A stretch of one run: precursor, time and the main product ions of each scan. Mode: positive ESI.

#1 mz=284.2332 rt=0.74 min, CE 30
60.0517:18
60.0808:24
104.9929:22
120.9663:54
128.0707:50
152.0567:44
184.0742:19
237.0514:21
252.1366:26
284.2336:100

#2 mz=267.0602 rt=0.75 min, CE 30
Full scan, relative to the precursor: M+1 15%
60.0807:11
62.9816:100
267.0602:79

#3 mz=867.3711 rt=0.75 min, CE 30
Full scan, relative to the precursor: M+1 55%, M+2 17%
453.1673:100
454.1694:6

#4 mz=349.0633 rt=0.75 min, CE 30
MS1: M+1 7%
60.0808:4
62.9817:22
267.0602:100

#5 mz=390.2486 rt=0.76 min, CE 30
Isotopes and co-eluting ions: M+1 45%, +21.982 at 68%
60.0808:64
70.8897:24
102.0913:73
123.1166:48
146.1179:31
149.0243:32
390.2491:100

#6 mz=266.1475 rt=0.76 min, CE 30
60.0806:49
62.0605:4
62.9817:100
102.0914:5
106.0633:3
119.0437:5
210.0872:4
266.1452:37

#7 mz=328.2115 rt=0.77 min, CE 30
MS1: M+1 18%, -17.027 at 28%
60.0807:23
143.9316:7
175.1543:7
189.9723:6
232.0738:6
328.2083:100

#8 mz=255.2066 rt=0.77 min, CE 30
109.1006:20
111.0804:20
123.1170:28
127.1118:24
156.1363:15
169.0462:22
191.1425:14
237.1923:16
238.2161:29
255.2075:100

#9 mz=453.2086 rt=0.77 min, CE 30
80.9568:70
128.0622:94
299.2050:100

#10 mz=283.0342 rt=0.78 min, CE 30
89.0597:87
104.9923:82
107.0860:62
109.1010:100
111.0807:66
125.0956:61
133.0867:70
191.1075:62
192.1117:56
265.2288:60

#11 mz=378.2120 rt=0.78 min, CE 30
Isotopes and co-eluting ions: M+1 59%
88.1124:100
97.0644:46
99.0441:55
113.0598:84

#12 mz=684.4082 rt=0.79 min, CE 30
184.0732:90
194.1439:24
209.8247:26
224.0315:23
270.2043:66
311.0381:24
437.1936:100

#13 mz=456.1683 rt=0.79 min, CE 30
102.0915:52
184.1697:64
278.1688:38
369.7033:34
456.1701:100

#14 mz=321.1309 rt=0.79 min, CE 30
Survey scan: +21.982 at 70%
51.9080:41
102.0429:36
102.0820:47
116.1548:34
313.7098:40
321.1306:100

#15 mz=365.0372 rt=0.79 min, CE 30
60.0808:81
68.4190:45
97.5523:45
102.0905:100
111.6963:49

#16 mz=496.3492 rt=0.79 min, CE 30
184.1696:56
214.1035:8
271.0182:9
285.3353:8
391.7221:8
396.2632:16
424.1933:8
437.2755:8
496.3478:100

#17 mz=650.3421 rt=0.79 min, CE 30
69.3638:22
76.4529:20
87.1788:20
97.7489:18
154.5515:17
175.7290:20
184.0724:100
236.1368:78

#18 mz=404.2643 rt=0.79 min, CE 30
60.0806:100
65.9644:52
88.1120:56
113.0599:61
301.7256:58
315.2729:56

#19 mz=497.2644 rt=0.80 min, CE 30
67.8916:27
81.9710:25
83.0603:100
124.8545:26
184.1691:82
269.0557:27
275.7136:29

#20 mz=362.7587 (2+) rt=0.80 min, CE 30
88.0756:16
102.0911:49
123.1166:23
202.1080:18
212.1642:12
220.1180:48
312.7145:36
313.2143:12
362.7591:100
541.3472:23

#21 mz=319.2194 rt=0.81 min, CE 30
102.0913:39
103.0950:27
124.1197:13
160.9353:11
196.8606:11
217.1271:12
218.1291:16
219.1310:35
319.2223:100

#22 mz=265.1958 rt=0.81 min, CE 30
60.0807:100
102.0913:74
123.1167:63
137.0957:71
146.1176:47
149.0233:37
156.1395:41
193.1381:46
247.1700:44
265.1942:100

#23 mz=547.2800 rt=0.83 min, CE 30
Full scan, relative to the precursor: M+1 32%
133.0758:100

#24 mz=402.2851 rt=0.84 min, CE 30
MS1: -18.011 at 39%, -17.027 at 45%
88.1119:54
102.0912:23
102.1274:23
219.0083:20
219.0602:23
302.1974:34
402.2874:100

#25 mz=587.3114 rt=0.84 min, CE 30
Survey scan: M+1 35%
173.1071:100

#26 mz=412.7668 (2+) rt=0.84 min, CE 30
88.1114:22
94.8778:22
99.0803:52
123.1176:53
171.1015:81
202.1075:60
225.0264:25
225.1122:87
312.7143:100
412.7671:68

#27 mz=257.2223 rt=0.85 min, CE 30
102.0917:48
113.0960:55
121.1010:61
123.1168:83
125.0960:55
153.0906:46
158.1173:90
163.1489:46
240.1957:69
257.2259:100

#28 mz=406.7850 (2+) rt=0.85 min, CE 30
102.0910:90
123.1168:24
184.1705:15
256.1922:15
264.1445:19
356.7399:19
357.2461:15
406.7857:100
629.4054:56
642.2786:13

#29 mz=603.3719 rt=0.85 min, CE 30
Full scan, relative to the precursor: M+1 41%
87.1073:42
104.9137:43
119.0852:44
120.1038:43
135.9843:47
153.1277:100
171.1380:62
414.8495:47
427.7718:52

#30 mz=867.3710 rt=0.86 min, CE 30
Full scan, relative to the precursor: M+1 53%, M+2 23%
184.0736:13
185.0761:4
307.8379:3
360.2100:3
437.1953:6
453.1677:100
454.1738:8

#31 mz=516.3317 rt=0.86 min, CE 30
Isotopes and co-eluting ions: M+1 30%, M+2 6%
100.1121:3
102.1275:100

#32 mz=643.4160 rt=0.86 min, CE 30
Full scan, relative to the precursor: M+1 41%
102.0914:57
123.1171:26
184.0737:53
184.1693:100
185.1743:35
216.1239:65
230.1745:25
260.1488:79
261.1517:32
643.4118:45

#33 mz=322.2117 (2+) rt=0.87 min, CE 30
100.1122:100
102.0916:60
139.6385:36
193.1390:43
220.8612:33
241.1568:37
263.0776:40
272.1665:73
293.8274:33
304.6586:35

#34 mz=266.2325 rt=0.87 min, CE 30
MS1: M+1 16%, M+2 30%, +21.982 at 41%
60.0807:100

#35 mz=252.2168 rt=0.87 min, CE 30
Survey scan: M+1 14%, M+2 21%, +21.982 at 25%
73.0650:26
89.0598:100
123.0795:27
125.0962:31
125.1074:26
135.1174:32
149.8837:26
234.1867:39
234.2205:29

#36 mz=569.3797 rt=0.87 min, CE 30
215.7546:27
298.2017:62
355.2610:31
485.1769:32
569.3773:100

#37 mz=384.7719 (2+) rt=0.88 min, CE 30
102.0911:100
123.1167:19
128.1069:5
184.1693:4
202.1072:9
234.1774:7
284.1857:8
384.7720:68
585.3745:49
586.3784:16

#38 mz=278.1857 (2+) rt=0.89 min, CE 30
74.5578:39
97.0644:56
115.0753:82
149.0231:100
156.4879:39
171.1252:72
178.1443:57
342.7959:45
345.7521:43
375.2259:41

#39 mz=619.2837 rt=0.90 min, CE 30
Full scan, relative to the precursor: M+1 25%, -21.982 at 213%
164.0407:12
205.0791:100
235.1464:3
307.2504:3
488.2540:3

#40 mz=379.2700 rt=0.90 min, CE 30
69.0698:14
88.0896:6
113.0595:6
196.0721:21
213.0985:13
214.7485:6
379.2703:100

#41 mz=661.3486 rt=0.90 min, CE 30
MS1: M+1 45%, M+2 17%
184.0740:25
247.1437:100
284.1991:7
331.4048:9
482.6792:8

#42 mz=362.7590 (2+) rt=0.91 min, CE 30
88.1119:15
99.0439:27
102.0913:43
109.1016:15
115.0750:16
123.0807:19
123.1171:44
212.1649:16
362.7585:100
541.3474:19

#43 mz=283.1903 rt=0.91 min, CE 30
107.0854:68
109.1010:100
111.0437:59
111.0806:52
127.1113:48
135.1166:54
232.1720:41
259.1964:44
265.1797:52

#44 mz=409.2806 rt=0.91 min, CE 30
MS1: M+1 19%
65.0049:6
72.0215:6
136.1115:6
162.8839:5
196.0715:46
252.1342:23
269.1608:13
308.8535:6
309.1921:45
409.2813:100

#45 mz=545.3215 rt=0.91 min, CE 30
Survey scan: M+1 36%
100.9591:5
118.9978:4
131.1177:100
160.8810:5

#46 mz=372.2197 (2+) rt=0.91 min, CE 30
88.1121:100
102.0915:68
102.1269:35
123.0804:37
123.1174:59
156.8067:32
193.1382:42
216.1213:40
265.1602:59
290.1587:35

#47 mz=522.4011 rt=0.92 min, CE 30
113.0598:71
184.1704:82
317.7556:44
434.1435:42
474.3743:41
522.4028:100

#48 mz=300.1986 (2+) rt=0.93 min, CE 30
102.0911:69
123.1165:51
159.0648:16
193.1384:100
193.6402:18
202.1069:14
216.1227:58
300.1983:56
302.1956:41
416.2271:23

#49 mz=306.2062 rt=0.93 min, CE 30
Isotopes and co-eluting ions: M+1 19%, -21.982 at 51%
102.0910:100
113.0600:27
123.1177:30
306.2082:62

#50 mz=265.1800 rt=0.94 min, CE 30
109.1009:33
109.8668:18
140.9276:23
148.0156:18
148.0391:32
149.0235:100
149.0418:22
150.0266:84
191.0894:36

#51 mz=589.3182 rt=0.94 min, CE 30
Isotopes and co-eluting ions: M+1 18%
136.1379:3
173.1072:100
174.1105:68
175.1141:14
444.0213:4
454.4736:3

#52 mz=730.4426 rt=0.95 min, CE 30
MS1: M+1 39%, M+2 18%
98.0800:3
184.0733:45
184.1693:100
316.2381:64
316.2827:6

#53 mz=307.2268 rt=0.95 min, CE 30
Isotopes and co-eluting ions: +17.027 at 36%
81.0426:30
95.0854:37
123.1175:40
137.0957:65
139.0747:36
149.0237:100
151.1122:65
187.1492:35
219.1375:30
307.2286:85

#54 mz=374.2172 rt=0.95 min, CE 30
51.0397:29
84.9793:34
88.1120:100
175.1110:31
271.8801:35

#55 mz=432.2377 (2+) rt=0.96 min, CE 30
102.0911:35
119.0853:100
120.0887:60
123.1163:21
135.0802:29
136.0835:24
202.1072:33
334.7276:33
376.2592:20
434.7790:30

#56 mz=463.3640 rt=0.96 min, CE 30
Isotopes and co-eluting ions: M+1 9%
88.1119:100
119.0855:7
120.0884:5

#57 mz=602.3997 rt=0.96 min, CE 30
102.0910:20
123.1168:12
185.1733:12
189.0477:21
216.1224:20
217.1264:15
218.1297:11
298.2026:12
502.3145:11
602.3979:100

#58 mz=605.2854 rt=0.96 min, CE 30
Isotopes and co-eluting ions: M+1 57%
119.0855:5
147.0917:6
191.0589:3
191.0812:100

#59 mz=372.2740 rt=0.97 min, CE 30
54.0461:36
74.0961:29
88.1121:100
100.9337:32
102.1271:39

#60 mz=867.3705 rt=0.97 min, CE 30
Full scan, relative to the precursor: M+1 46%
162.8222:6
184.0734:32
437.1947:8
453.1668:100

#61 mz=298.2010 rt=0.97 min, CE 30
166.1599:43
238.3130:36
298.2038:100

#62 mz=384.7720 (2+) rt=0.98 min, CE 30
102.0910:40
123.1166:13
193.1382:8
202.1073:8
234.1774:15
284.6824:10
334.7272:43
335.2293:20
384.7718:100
585.3746:24

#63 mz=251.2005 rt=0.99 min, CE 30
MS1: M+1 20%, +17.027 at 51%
107.0859:74
109.1016:100
121.1019:74
123.0802:69
127.1119:72
137.1326:86
149.1332:61
167.1048:61
191.1441:68
191.1792:68

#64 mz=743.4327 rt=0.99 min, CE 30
123.1167:17
166.1605:19
184.0735:73
184.1684:45
216.1232:36
246.1334:16
285.1797:17
360.1632:43
437.1936:27
743.4313:100

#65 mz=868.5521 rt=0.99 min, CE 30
102.0912:20
184.0730:26
184.1700:18
202.1078:14
284.1867:14
385.2694:20
453.1654:26
454.1709:25
485.2913:12
868.5526:100

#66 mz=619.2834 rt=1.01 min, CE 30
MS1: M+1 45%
164.0401:10
205.0792:100

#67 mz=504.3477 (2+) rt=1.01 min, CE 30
113.0596:13
123.1169:17
140.1436:19
284.1855:13
334.7279:35
341.2440:25
485.2835:16
504.3492:100
585.3788:15
824.5293:20

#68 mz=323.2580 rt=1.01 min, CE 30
95.0857:94
123.0804:91
125.0966:100
149.0231:74
149.1312:73
173.9223:86
180.1745:87
205.9265:68
244.1774:74
274.0955:73

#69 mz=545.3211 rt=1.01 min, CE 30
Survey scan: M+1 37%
131.1177:100
145.3336:3
165.3805:3
223.9248:3

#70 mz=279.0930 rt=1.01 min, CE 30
108.8526:7
109.1005:7
149.0240:22
236.8320:6
279.0923:100

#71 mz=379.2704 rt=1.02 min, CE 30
60.0682:28
70.9884:23
83.0442:26
146.9837:24
241.7415:29
379.2679:100

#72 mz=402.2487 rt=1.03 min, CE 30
88.1119:100
102.1277:78
107.8829:49

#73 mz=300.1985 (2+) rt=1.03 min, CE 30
85.0647:33
123.1168:54
143.0940:55
193.1380:54
202.1075:31
216.1226:53
250.1539:100
300.1983:64
302.1950:24
459.2686:24

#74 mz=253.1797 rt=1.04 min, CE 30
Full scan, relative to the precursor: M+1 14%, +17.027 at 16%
81.0696:40
95.0854:62
107.0854:46
123.1164:69
125.0952:44
137.0961:55
151.1112:51
167.1071:55
235.1690:100
253.1818:86

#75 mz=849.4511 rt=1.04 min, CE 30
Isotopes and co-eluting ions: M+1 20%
119.0855:100
120.0890:37
135.0807:22
136.0836:16
176.1143:7
184.0737:24
202.1663:7
211.1715:7
437.1955:10
777.2460:7

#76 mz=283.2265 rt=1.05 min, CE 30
83.0488:45
84.0809:61
97.0648:41
104.9924:53
109.1014:62
111.0806:45
123.1167:100
127.1114:40
137.0957:52
265.2156:45

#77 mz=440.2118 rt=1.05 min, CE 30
88.1122:8
100.0500:5
203.1792:6
440.2094:100

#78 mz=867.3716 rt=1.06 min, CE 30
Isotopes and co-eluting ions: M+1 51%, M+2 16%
184.0735:14
214.8011:3
345.0273:3
437.1954:11
453.1668:100
454.1711:5
465.9556:3
584.9919:3

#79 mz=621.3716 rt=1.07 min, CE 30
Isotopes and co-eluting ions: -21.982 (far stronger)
166.1593:15
184.0735:19
184.1697:100
187.8424:12
298.2022:19
407.3174:10
441.7457:11
467.3423:23
583.0772:9
621.3734:31

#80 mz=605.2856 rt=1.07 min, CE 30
147.1954:18
150.9530:17
167.8115:19
191.0815:100
486.3941:15

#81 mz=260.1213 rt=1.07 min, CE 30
189.0487:5
203.0636:100
204.0680:8
260.1228:16

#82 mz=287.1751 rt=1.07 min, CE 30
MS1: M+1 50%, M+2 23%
83.0490:53
88.0758:62
106.0861:100
113.0960:72
188.0119:35

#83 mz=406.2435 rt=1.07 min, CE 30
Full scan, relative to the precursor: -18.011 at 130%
88.1121:100
212.2214:93
231.9547:80
307.2136:75

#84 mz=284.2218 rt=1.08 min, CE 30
84.0807:73
284.2232:100

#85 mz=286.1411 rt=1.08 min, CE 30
155.1060:96
188.8799:54
251.1996:62
286.1437:100

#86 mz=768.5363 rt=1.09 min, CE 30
102.0914:9
166.1599:8
184.0735:30
184.1696:69
285.1833:6
376.2585:12
385.2689:21
467.3487:24
668.4439:9
768.5372:100

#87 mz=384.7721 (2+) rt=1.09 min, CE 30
88.1120:18
102.0913:27
123.1168:12
202.1082:10
234.1780:16
284.6829:13
334.7280:35
335.2296:16
349.2747:10
384.7723:100

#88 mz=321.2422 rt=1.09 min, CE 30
57.0343:54
135.1178:47
161.8289:45
169.9060:48
181.1221:73
321.2462:100

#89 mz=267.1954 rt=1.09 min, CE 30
95.0853:74
109.1009:76
115.8992:54
123.0802:100
249.1832:90
267.1967:60

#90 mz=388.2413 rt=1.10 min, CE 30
88.1122:29
113.0593:7
184.1695:100
332.1353:12

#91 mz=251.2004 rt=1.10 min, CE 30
54.9159:48
79.0542:48
81.0698:70
82.0733:63
121.1018:50
151.1124:72
251.2026:100

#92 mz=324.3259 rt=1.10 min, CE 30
99.9697:7
159.1706:6
256.0350:7
324.3261:100

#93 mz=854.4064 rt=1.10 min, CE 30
96.9417:7
123.0078:7
184.0731:36
278.9486:7
324.2370:7
437.1952:54
438.1973:100
439.1989:97
440.2030:38
587.4914:7

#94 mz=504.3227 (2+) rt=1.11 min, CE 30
123.1169:87
140.1433:85
202.1075:59
284.1865:52
334.7291:100
335.2306:62
341.2430:88
353.7543:79
454.3030:60
585.3753:68

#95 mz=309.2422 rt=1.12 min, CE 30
72.0317:58
74.0622:65
109.1013:89
137.0961:100
309.2453:70

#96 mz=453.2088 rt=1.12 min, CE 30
59.0604:25
283.1146:100
298.2006:30
299.2046:72
381.1893:66

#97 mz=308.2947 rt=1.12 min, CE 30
67.9602:34
76.9005:36
88.0199:34
102.0914:100

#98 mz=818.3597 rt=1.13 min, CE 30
113.0595:100
117.0117:3
135.0811:4
173.0959:20
184.0734:15

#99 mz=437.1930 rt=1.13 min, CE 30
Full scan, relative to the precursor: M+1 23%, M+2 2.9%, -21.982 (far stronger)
303.1213:1
437.1931:100

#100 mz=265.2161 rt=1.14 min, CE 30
53.6408:72
90.6214:68
95.2996:72
135.0818:71
265.2151:100

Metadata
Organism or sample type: Caenorhabditis elegans
Acquired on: Thermo Orbitrap ID-X Tribrid
Run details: genotype: osm-8(dr170) mutant; method: positive mode lipidomics, C18; medium: NGM plates with OP50, 51 mM NaCl; time: day 1 adult; material: whole worms (day 1 adults); sample source: C.Elegans tissue
Title: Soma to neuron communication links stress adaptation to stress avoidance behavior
